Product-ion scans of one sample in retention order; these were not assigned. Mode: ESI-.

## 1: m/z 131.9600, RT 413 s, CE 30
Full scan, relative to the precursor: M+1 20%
54.3988;90
59.8316;100

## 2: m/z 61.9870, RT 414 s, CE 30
61.9871;100

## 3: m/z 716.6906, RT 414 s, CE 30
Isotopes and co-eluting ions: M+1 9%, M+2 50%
128.9585;100
212.9200;7
296.8830;18
380.8427;3

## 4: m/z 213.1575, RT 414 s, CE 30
128.9585;100

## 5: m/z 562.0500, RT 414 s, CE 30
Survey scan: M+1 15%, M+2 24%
52.9951;3
60.0229;3
74.9897;6
79.9562;4
95.9512;28
96.9589;69
348.2070;3
353.9910;7
414.0937;25
470.5287;4
478.0878;100

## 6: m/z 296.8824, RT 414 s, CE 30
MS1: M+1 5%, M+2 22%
128.9586;100
214.0019;10

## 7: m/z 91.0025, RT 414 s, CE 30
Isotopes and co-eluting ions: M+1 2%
72.1088;98
75.9042;99
78.3645;100

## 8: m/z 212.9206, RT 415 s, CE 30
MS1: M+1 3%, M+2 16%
64.9688;5
128.9585;100
149.1159;6

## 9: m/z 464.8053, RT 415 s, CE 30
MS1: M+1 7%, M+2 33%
128.9585;100
212.7725;9
212.9202;4

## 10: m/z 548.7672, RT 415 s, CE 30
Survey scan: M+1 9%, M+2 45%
128.9585;100
212.9208;5
296.8822;7

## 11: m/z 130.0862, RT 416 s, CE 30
76.9995;9
103.1319;8
124.0708;8
130.0864;100

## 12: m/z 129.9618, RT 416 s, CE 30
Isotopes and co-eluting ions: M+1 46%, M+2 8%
52.5149;89
53.4957;98
81.7851;100
86.2259;86

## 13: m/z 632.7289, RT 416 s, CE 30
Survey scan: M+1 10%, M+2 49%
128.9585;100
212.9204;8
296.8823;14

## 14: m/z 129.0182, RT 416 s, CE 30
68.7178;83
72.0498;77
79.5627;100
89.7823;93
100.3752;88
102.3989;87
114.2631;79

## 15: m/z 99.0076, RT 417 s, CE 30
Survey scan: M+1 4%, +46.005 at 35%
52.6208;15
67.5686;14
71.0125;100
72.1216;14
74.3095;14
92.9823;16
99.0074;24

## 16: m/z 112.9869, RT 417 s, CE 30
57.4075;95
85.2911;100
85.7857;94
96.2852;95

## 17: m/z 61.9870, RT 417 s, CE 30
61.9871;100

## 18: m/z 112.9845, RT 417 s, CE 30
56.4739;87
56.9358;100
93.5509;95

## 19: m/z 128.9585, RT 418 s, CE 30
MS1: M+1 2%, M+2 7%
60.3355;95
67.8715;84
88.6262;84
91.7364;100

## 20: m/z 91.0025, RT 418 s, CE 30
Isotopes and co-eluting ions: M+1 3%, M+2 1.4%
52.0339;100
74.9455;97

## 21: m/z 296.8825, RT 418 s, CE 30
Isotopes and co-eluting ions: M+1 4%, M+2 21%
128.9585;100
214.0072;6
214.0323;2

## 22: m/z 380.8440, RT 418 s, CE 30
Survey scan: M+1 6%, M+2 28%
128.9585;100

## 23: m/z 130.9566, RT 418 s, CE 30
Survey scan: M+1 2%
57.0261;95
78.0379;81
85.1557;93
99.8122;100

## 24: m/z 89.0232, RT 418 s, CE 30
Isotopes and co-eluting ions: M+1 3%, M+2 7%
56.6566;21
89.0233;100

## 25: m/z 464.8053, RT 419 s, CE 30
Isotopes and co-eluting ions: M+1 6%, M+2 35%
128.9585;100
212.7695;14

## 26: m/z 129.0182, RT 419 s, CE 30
55.3811;96
106.0390;100

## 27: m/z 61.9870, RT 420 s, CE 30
61.9870;100

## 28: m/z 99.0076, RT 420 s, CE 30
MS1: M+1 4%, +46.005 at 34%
53.9641;7
71.0126;100
78.9644;8
88.0351;7
99.0078;16

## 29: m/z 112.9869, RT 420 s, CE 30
51.0025;74
53.0801;89
62.0856;81
66.9537;81
69.0439;84
81.0230;92
81.9717;83
82.0653;95
82.9342;77
88.9650;78
94.9219;87
96.0651;100
103.0743;83

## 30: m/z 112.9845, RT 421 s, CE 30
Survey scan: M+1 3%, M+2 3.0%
54.8175;92
85.0280;100

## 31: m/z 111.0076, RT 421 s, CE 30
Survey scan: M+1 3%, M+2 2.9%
55.0177;22
66.9254;11
83.0126;100
111.0077;17

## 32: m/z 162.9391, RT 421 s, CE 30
61.9871;100

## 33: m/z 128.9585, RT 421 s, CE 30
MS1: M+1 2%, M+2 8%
51.2399;58
56.5245;50
60.6406;48
64.4397;49
66.8363;51
67.0177;100

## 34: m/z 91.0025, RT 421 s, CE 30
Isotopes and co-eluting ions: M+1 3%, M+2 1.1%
50.4135;73
59.3147;81
73.3456;68
80.7202;72
84.7756;100

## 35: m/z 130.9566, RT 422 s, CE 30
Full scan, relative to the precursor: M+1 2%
57.2612;85
62.3464;75
72.8759;89
98.7118;100

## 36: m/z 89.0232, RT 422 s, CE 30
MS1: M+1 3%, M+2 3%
57.0007;14
64.1584;12
67.5060;11
89.0233;100

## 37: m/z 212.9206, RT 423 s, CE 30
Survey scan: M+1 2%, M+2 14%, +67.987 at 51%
64.9689;12
128.9584;100
179.9140;6

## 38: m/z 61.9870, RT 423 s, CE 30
61.9870;100

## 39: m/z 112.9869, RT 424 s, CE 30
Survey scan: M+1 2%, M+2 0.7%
51.9462;72
60.0287;70
72.9918;91
85.0284;100
96.9735;68

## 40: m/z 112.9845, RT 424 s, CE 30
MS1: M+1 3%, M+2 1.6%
63.0142;55
63.7176;57
68.9944;100
76.8587;59
85.0278;92
92.5104;62

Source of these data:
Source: Arabidopsis thaliana
Acquired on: Thermo Q Exactive HF hybrid Orbitrap
Preparation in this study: Lyophilized tissue extracted with methanol/MTBE/water; lipids on CSH C18 positive mode, polar metabolites on BEH amide HILIC in positive and negative mode, Thermo Q Exactive HF.
Sample: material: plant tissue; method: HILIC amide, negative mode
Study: Arabidopsis Nit1 knockout metabolomics
